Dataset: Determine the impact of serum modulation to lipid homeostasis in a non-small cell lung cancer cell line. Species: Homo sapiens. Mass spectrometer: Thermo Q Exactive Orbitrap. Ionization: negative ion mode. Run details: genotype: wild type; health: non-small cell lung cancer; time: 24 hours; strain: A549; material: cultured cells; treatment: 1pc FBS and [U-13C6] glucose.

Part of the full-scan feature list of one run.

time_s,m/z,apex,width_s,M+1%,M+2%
1157,783.612,9.8e4,4,-,-
1157,756.147,7.6e4,12,-,-
1157,253.086,7.0e4,14,-,-
1157,787.625,6.8e4,4,-,-
1158,610.544,1.1e5,5,-,-
1158,771.630,1.2e5,6,-,-
1158,741.559,9.2e4,4,-,-
1158,794.172,7.0e4,28,-,-
1158,833.172,6.9e4,5,-,-
1158,1173.747,6.3e4,3,-,-
1159,818.640,2.1e5,9,-,-
1159,848.603,8.9e4,8,-,-
1159,821.155,7.3e4,12,-,-
1159,719.133,6.1e4,7,-,-
1159,873.681,2.4e5,15,73,-
1159,738.549,1.7e5,8,47,-
1159,813.623,1.5e5,10,73,-
1159,872.678,1.5e5,12,-,-
1159,870.671,1.2e5,15,-,-
1159,929.629,1.1e5,9,-,-
1159,851.613,8.4e4,10,-,-
1159,874.587,7.5e4,5,-,-
1159,811.178,7.4e4,64,-,-
1160,915.653,1.9e5,13,-,-
1160,904.616,1.8e5,12,-,-
1160,871.675,1.6e5,15,-,-
1160,926.619,1.2e5,10,71,-
1160,911.639,1.2e5,12,-,-
1160,968.592,8.1e4,7,-,-
1160,850.609,6.5e4,7,-,-
1160,862.715,2.5e5,11,-,-
1160,815.628,1.9e5,11,-,-
1160,912.643,1.3e5,10,-,-
1160,869.668,1.2e5,15,-,-
1160,764.566,1.1e5,8,-,-
1160,893.584,7.8e4,8,-,-
1160,859.197,7.6e4,23,-,-
1160,741.154,6.7e4,7,-,-
1161,817.636,2.3e5,9,-,-
1161,905.620,2.3e5,11,47,-
